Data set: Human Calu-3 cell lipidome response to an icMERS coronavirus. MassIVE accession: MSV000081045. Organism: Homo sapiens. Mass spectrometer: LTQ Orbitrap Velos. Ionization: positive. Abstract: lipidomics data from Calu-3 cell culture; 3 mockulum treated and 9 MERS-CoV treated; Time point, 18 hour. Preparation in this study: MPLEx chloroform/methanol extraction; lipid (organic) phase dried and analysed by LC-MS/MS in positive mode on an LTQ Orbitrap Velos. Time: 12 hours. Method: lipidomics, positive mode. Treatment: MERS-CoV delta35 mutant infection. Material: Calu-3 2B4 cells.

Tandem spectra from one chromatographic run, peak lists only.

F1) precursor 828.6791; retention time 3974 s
183.9389 [100%]
687.6901 [9%]
810.8148 [5%]

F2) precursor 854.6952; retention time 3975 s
183.9927 [100%]
811.6998 [19%]
795.7084 [19%]
810.7343 [16%]
713.7505 [15%]
794.7457 [14%]
712.7235 [7%]
836.8533 [7%]

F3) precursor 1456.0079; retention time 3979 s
1438.3607 [100%]
601.6427 [53%]
602.6114 [37%]
604.7043 [25%]
1437.3925 [25%]
878.6642 [24%]
853.7435 [23%]
880.7388 [22%]
852.6646 [22%]
881.6541 [21%]
1398.4135 [19%]
863.4695 [18%]
603.7018 [17%]
1366.6167 [16%]
1264.9788 [16%]
849.5992 [16%]
850.8507 [15%]
576.7138 [14%]
1322.2535 [13%]
1412.4232 [13%]
848.2941 [13%]
1395.3958 [12%]
865.9481 [12%]
877.5504 [12%]
985.7660 [11%]
862.3965 [11%]
890.7120 [11%]
900.9285 [11%]

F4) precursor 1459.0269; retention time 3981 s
885.4973 [100%]
871.5204 [86%]
867.5856 [53%]
853.4677 [47%]
1441.2908 [34%]
857.5927 [23%]
1440.5826 [22%]
899.5015 [21%]
897.6156 [20%]
881.6110 [19%]
879.5646 [16%]
589.6641 [15%]
859.6005 [13%]
882.9375 [11%]
849.5608 [11%]
575.5803 [10%]
875.9198 [10%]
852.4545 [10%]
884.6195 [9%]
1398.5278 [9%]
858.7969 [9%]
841.5322 [8%]
870.6051 [8%]
880.6447 [7%]
839.5088 [7%]
1270.6333 [7%]
1438.0046 [7%]
603.7028 [6%]

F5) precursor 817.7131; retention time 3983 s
183.9646 [100%]
799.7502 [15%]
184.9167 [7%]
693.6712 [5%]
676.7547 [3%]
671.7132 [3%]

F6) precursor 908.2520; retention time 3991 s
184.0727 [100%]
221.0837 [36%]
341.0165 [36%]
355.0688 [34%]
281.0502 [27%]
357.0665 [21%]
149.0444 [21%]
356.0698 [18%]
343.0147 [17%]
342.0172 [17%]
359.0273 [17%]
225.0422 [15%]
185.0763 [12%]
147.0651 [12%]
299.0607 [11%]
207.0316 [9%]
283.0473 [9%]
266.9984 [9%]
282.0510 [8%]
222.0839 [8%]
285.0085 [8%]
223.0797 [8%]
429.0876 [8%]
239.0941 [8%]
361.0250 [8%]
400.9835 [8%]
431.0848 [7%]
360.0277 [7%]

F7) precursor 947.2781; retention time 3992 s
184.0727 [100%]
100.1116 [4%]
201.7798 [3%]
551.7463 [3%]

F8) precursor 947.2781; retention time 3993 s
928.9583 [100%]
929.8286 [80%]
886.8322 [37%]
887.7864 [37%]
865.7348 [36%]
888.8125 [31%]
930.7448 [22%]
889.6922 [21%]
910.7888 [17%]
911.8536 [17%]
864.7252 [17%]
938.6862 [12%]
862.7457 [12%]
884.8757 [11%]
901.0160 [11%]
903.9631 [11%]
870.8993 [10%]
872.0505 [9%]
691.5547 [9%]
861.8347 [8%]
639.4130 [8%]
665.4395 [8%]
633.6389 [7%]
369.2272 [7%]
774.4194 [7%]
891.8717 [7%]
875.8676 [7%]
912.9572 [7%]

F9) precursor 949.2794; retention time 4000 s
931.8531 [100%]
931.0446 [57%]
867.8622 [28%]
864.7646 [24%]
866.7889 [21%]
888.9099 [21%]
889.8242 [21%]
932.8099 [19%]
890.9354 [15%]
891.8981 [13%]
913.9102 [11%]
874.7969 [8%]
913.0452 [8%]
502.7853 [7%]
912.1168 [7%]
810.8298 [7%]
409.4778 [7%]
863.7867 [6%]
903.8702 [6%]
761.9886 [6%]
815.6145 [6%]
892.8443 [6%]
917.5203 [6%]
718.3511 [5%]
493.5797 [5%]
580.6298 [5%]
906.0309 [5%]
476.2289 [5%]

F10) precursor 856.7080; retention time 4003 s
184.0199 [100%]
715.7640 [11%]
838.8836 [5%]
592.5502 [3%]

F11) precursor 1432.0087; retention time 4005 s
1414.2734 [100%]
1413.3896 [72%]
1372.3065 [42%]
871.5017 [41%]
849.6167 [38%]
604.6462 [26%]
1176.0573 [25%]
576.5093 [23%]
1415.3824 [23%]
1372.9200 [21%]
821.7375 [21%]
1130.9104 [19%]
1396.1533 [19%]
1406.1383 [19%]
575.5319 [19%]
975.9485 [19%]
1299.0422 [19%]
845.6431 [18%]
782.7225 [18%]
603.4454 [17%]
857.5946 [17%]
851.6725 [16%]
1182.0538 [16%]
907.9111 [15%]
1129.9386 [15%]
907.0507 [15%]
1348.2740 [14%]
796.5713 [14%]

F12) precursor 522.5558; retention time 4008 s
432.6561 [100%]
163.1400 [88%]
149.1422 [88%]
251.3026 [85%]
181.1326 [82%]
195.1963 [82%]
307.3708 [81%]
265.2622 [80%]
279.3271 [80%]
237.2576 [78%]
223.2289 [72%]
167.1542 [71%]
209.2196 [71%]
153.1289 [71%]
125.0915 [71%]
205.2399 [70%]
135.0945 [69%]
139.1309 [69%]
300.3664 [66%]
241.2785 [66%]
349.4233 [65%]
191.2313 [62%]
199.2099 [61%]
111.1391 [61%]
219.2373 [60%]
177.2182 [60%]
261.2811 [56%]
227.2249 [55%]

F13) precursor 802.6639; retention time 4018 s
184.0195 [100%]
661.7151 [19%]
784.8718 [10%]
783.8861 [6%]

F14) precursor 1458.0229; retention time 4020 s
1440.2950 [100%]
857.5245 [64%]
883.4679 [58%]
603.7249 [51%]
1398.3403 [38%]
878.9424 [34%]
869.4801 [33%]
854.6364 [33%]
853.5520 [31%]
605.5485 [31%]
601.6423 [25%]
1373.1740 [24%]
881.5782 [23%]
604.6279 [23%]
847.6240 [23%]
602.5798 [21%]
875.5089 [21%]
1312.5359 [21%]
851.6600 [20%]
897.6437 [20%]
856.7356 [20%]
1384.1912 [20%]
583.5826 [20%]
1442.5634 [19%]
1184.3959 [19%]
879.7002 [19%]
1041.8853 [19%]
1439.4785 [19%]

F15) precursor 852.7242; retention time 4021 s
184.0727 [100%]
793.6042 [47%]
146.9814 [31%]
647.6306 [24%]
669.6133 [15%]
689.6410 [8%]
164.0078 [8%]
711.6232 [7%]
577.5172 [6%]
120.9656 [3%]

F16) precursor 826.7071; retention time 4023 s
184.0726 [100%]
767.5879 [19%]
621.6135 [10%]
146.9812 [10%]
551.5000 [9%]
222.0129 [7%]
643.5934 [4%]
605.5444 [3%]

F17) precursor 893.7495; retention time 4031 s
184.0728 [100%]
524.5731 [12%]
146.9813 [12%]
185.0766 [9%]
124.9995 [7%]
497.3058 [5%]
95.0851 [4%]
109.1009 [3%]

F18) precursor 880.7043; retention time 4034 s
820.7383 [100%]
821.7090 [85%]
183.9865 [58%]
605.6500 [42%]
604.6437 [28%]
580.5443 [25%]
581.5412 [25%]
579.5998 [9%]
863.8013 [9%]
603.6457 [8%]
862.9972 [8%]
819.8829 [7%]
739.8118 [3%]

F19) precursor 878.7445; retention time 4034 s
184.0728 [100%]
819.6213 [53%]
146.9814 [29%]
673.6466 [25%]
695.6284 [19%]
603.5327 [18%]
579.4598 [7%]
97.1006 [6%]
820.6269 [4%]
265.2516 [4%]
111.1164 [4%]
111.0436 [4%]
467.3358 [3%]

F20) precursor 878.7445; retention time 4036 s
819.7432 [100%]
603.6506 [80%]
579.5953 [56%]
861.8260 [7%]
861.0963 [4%]
604.6581 [4%]

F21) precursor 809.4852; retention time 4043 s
435.5348 [100%]
417.5015 [54%]
340.0439 [17%]
792.5779 [11%]
749.6146 [6%]
791.9615 [5%]
750.6745 [4%]
684.8632 [3%]

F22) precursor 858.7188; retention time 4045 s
184.0728 [100%]
185.0764 [19%]
186.0772 [6%]
124.9995 [4%]

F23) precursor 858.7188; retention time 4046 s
717.7556 [100%]
183.9892 [98%]
184.9909 [21%]
840.8894 [13%]
185.9838 [6%]
799.6605 [5%]
841.6434 [5%]
798.7749 [4%]
839.9438 [4%]
601.5596 [3%]
815.7724 [3%]
673.6322 [3%]

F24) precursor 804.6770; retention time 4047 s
184.0033 [100%]
605.6172 [34%]
786.8115 [7%]
663.5806 [5%]
745.5865 [4%]
787.7899 [4%]
785.8537 [3%]
184.9917 [3%]

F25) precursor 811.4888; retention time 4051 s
435.4571 [100%]
436.4877 [86%]
437.4855 [79%]
417.4701 [46%]
418.4916 [41%]
419.4861 [36%]
794.4397 [24%]
751.5828 [24%]
752.6268 [22%]
339.9713 [20%]
341.9832 [18%]
793.6479 [14%]
341.0318 [11%]
792.7611 [10%]
627.6776 [6%]
767.9031 [5%]
184.0736 [5%]

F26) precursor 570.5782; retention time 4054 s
553.4756 [100%]
552.4756 [34%]
535.4758 [10%]
511.2778 [10%]
510.2814 [8%]
371.2594 [7%]
513.2076 [6%]
512.2956 [6%]
561.6977 [4%]
437.1671 [4%]
431.2539 [4%]
430.3163 [4%]
529.1348 [4%]
534.4482 [4%]
551.8151 [3%]
554.5080 [3%]
528.3225 [3%]

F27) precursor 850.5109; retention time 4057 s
184.0726 [100%]
791.5892 [37%]
146.9813 [30%]
645.6140 [15%]
400.9963 [12%]
667.5990 [11%]
274.9683 [7%]
674.9457 [5%]
399.9918 [4%]
97.1003 [4%]
576.5038 [4%]
124.9996 [3%]

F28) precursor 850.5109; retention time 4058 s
791.7216 [100%]
832.8977 [8%]
576.6644 [5%]
807.8535 [5%]
184.0378 [4%]
577.6537 [4%]
832.1538 [4%]
709.7784 [4%]
667.8236 [4%]
651.6436 [3%]
645.7122 [3%]
833.9086 [3%]
792.6332 [3%]

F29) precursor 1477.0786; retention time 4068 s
876.5398 [100%]
875.5520 [98%]
601.5708 [40%]
602.5734 [37%]
874.5714 [18%]
873.5104 [15%]
877.5413 [10%]
878.6229 [9%]
901.6144 [9%]
902.5685 [7%]
858.5854 [6%]
599.5791 [6%]
900.5465 [6%]
857.5106 [5%]
603.6539 [5%]
899.5835 [5%]
849.6274 [4%]
872.6025 [4%]
855.5321 [4%]
1458.9854 [3%]
604.6476 [3%]
883.6339 [3%]

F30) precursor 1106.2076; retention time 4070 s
553.6104 [100%]
552.6078 [58%]
554.6129 [48%]
296.3310 [6%]
555.6152 [6%]
297.3342 [5%]

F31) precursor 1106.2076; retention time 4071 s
553.5815 [100%]
552.8939 [50%]
554.3879 [27%]

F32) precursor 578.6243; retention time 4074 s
95.0849 [100%]
109.1007 [76%]
97.1005 [63%]
270.2785 [57%]
123.1162 [47%]
135.1165 [41%]
111.1161 [38%]
560.6132 [37%]
326.3433 [33%]
121.1008 [31%]
368.3885 [29%]
256.2622 [29%]
149.1323 [28%]
228.2318 [27%]
151.1478 [25%]

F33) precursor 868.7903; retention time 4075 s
184.0726 [100%]
685.6677 [16%]
146.9813 [15%]
810.5452 [13%]
207.9973 [11%]
809.6623 [10%]
661.6072 [4%]
600.5012 [4%]
724.4957 [3%]
783.5660 [3%]

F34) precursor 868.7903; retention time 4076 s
809.7258 [100%]
810.6626 [61%]
783.5995 [34%]
850.8094 [16%]
851.7757 [13%]
808.7764 [13%]
745.7427 [12%]
184.0697 [8%]
685.7848 [7%]
705.8101 [7%]
479.4987 [7%]
451.5127 [6%]
781.7632 [5%]
744.6848 [5%]
784.7347 [4%]
683.6783 [4%]
749.7756 [4%]

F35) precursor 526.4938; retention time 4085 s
526.6418 [100%]
525.9730 [16%]

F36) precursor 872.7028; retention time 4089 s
183.9907 [100%]
854.9036 [21%]
687.7587 [16%]
813.7577 [10%]
855.7419 [8%]
814.7637 [7%]
853.9673 [7%]
812.9283 [6%]
731.8023 [4%]
617.3261 [4%]
395.4221 [3%]
608.5858 [3%]
504.4626 [3%]

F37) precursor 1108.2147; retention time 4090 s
554.6119 [100%]
555.6147 [68%]
553.6093 [68%]
297.3333 [23%]
556.6183 [17%]
552.6063 [17%]
296.3300 [16%]
298.3369 [12%]
219.1738 [10%]
536.6016 [7%]
535.5991 [5%]
537.6051 [4%]

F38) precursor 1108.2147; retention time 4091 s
554.7465 [100%]
553.7708 [70%]
555.7252 [62%]
552.7740 [20%]
556.7204 [15%]

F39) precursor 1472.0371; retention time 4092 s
897.6429 [100%]
871.6615 [99%]
879.5732 [71%]
853.6132 [62%]
899.6123 [19%]
601.6300 [18%]
851.6465 [17%]
869.6493 [15%]
1454.3245 [12%]
877.6659 [9%]
575.7395 [8%]
872.5126 [7%]
1442.5927 [6%]
881.6387 [6%]
717.6354 [6%]
870.5610 [5%]
1215.8722 [5%]
743.6591 [5%]
773.6094 [4%]
912.1115 [4%]
573.7991 [4%]
895.5614 [4%]
1134.0621 [4%]
864.1664 [3%]
798.2959 [3%]
1420.1421 [3%]
1217.9454 [3%]
875.6176 [3%]

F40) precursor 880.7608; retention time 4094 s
605.6090 [100%]
579.5165 [49%]
581.5260 [12%]
821.6616 [11%]
820.6891 [10%]
863.7653 [9%]
183.9878 [6%]
863.0623 [5%]
553.5211 [5%]

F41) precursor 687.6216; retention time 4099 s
687.6150 [100%]
109.1007 [1%]
95.0850 [1%]
123.1164 [1%]
97.1005 [1%]

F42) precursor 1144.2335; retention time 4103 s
592.6333 [100%]
1056.4497 [30%]
106.0361 [30%]
281.0225 [30%]
552.6168 [30%]
156.0134 [30%]
844.1746 [29%]
375.9703 [29%]
426.8078 [29%]
122.0842 [28%]
404.4792 [28%]
662.1265 [27%]
1105.1525 [27%]
389.3591 [27%]
115.8822 [25%]
416.3254 [24%]

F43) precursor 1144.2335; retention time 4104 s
1126.0990 [100%]
592.7255 [84%]
552.6960 [47%]
1083.9803 [41%]
1127.0487 [40%]
532.4785 [30%]
1135.1112 [23%]
567.1415 [22%]
954.1955 [20%]
541.5776 [20%]
1070.0594 [20%]
583.5142 [19%]
585.5709 [19%]
1108.1984 [18%]
555.4539 [17%]
1041.7166 [17%]
1054.2787 [16%]
888.5914 [16%]
1100.4165 [15%]
1096.0426 [14%]
1082.3086 [13%]
604.5438 [13%]
806.7207 [13%]
1029.6737 [12%]
968.0433 [12%]
591.8969 [12%]
533.4461 [12%]
542.3433 [11%]

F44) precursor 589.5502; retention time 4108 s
571.5685 [100%]
572.5903 [46%]
531.3527 [24%]
529.3722 [15%]
530.2733 [11%]
573.4723 [10%]
251.1491 [9%]
515.5467 [9%]
553.6495 [8%]
532.5253 [6%]
527.5932 [6%]
265.1758 [6%]
459.4160 [5%]
307.3047 [5%]
533.6400 [4%]
309.1137 [4%]
429.3740 [4%]
539.7123 [4%]
237.2514 [4%]
142.0530 [4%]
445.5090 [3%]
554.5269 [3%]
443.4683 [3%]
560.6668 [3%]
193.1170 [3%]
545.4763 [3%]
543.6549 [3%]
501.5222 [3%]

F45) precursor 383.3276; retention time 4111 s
365.3506 [100%]
327.1120 [38%]
157.0887 [17%]
163.0196 [13%]
247.2287 [11%]
323.3093 [11%]
253.1841 [8%]
366.3034 [7%]
325.2567 [7%]
229.1843 [6%]
191.1481 [6%]
161.1032 [6%]
285.3348 [6%]
201.0955 [5%]
107.1114 [5%]
309.2247 [5%]
271.2067 [5%]
255.2326 [5%]
243.2576 [5%]
281.1297 [5%]
257.1354 [5%]
355.3372 [5%]
197.0794 [5%]
239.2184 [5%]
135.0390 [5%]
81.0603 [4%]
311.3658 [4%]
269.2377 [4%]

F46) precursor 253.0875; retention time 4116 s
235.2514 [100%]
211.0110 [79%]
195.0709 [66%]
193.1094 [65%]
59.0119 [31%]
236.1598 [26%]
169.0193 [14%]
196.1591 [13%]
217.1801 [12%]
138.1639 [8%]
123.1134 [6%]
207.0308 [6%]
137.1637 [6%]
151.0267 [5%]
179.1318 [5%]
194.2362 [5%]
178.2012 [5%]
191.1546 [4%]
210.1317 [4%]
197.0877 [4%]
181.1491 [4%]
225.2014 [4%]
125.1466 [4%]
177.0269 [4%]
139.1062 [3%]
175.1676 [3%]
223.1569 [3%]

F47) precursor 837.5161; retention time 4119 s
463.4857 [100%]
445.4874 [59%]
340.0107 [16%]
820.2843 [13%]
778.6436 [13%]
777.6394 [3%]

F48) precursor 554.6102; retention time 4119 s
554.6129 [100%]
297.3339 [41%]
296.3310 [32%]
535.6005 [24%]
536.6030 [6%]
298.3374 [5%]
301.3289 [5%]
300.3256 [4%]

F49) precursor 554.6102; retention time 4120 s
536.0282 [100%]
297.6170 [32%]
296.6315 [26%]

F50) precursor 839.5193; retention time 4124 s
465.4897 [100%]
463.4628 [92%]
780.6791 [61%]
464.5002 [59%]
447.4868 [53%]
445.4439 [52%]
779.6932 [39%]
446.5038 [34%]
821.9639 [25%]
822.5972 [25%]
792.4865 [21%]
339.9475 [17%]
762.5588 [14%]
341.9987 [12%]
821.0287 [11%]
564.5754 [11%]
340.9727 [8%]
795.5810 [7%]
563.5931 [5%]
796.7319 [5%]
781.5893 [4%]
654.7311 [3%]
754.6586 [3%]

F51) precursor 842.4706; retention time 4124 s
825.8198 [100%]
521.5497 [60%]
495.5507 [52%]
597.6022 [34%]
625.6226 [29%]
569.5585 [21%]
313.2672 [10%]
392.3400 [10%]
825.0177 [9%]
807.7406 [7%]
287.2435 [6%]
571.5900 [6%]
543.5333 [6%]
184.0015 [6%]
824.1679 [5%]
295.2936 [5%]
451.4651 [4%]
369.4246 [3%]
782.8335 [3%]
476.4697 [3%]
420.4700 [3%]
285.2756 [3%]
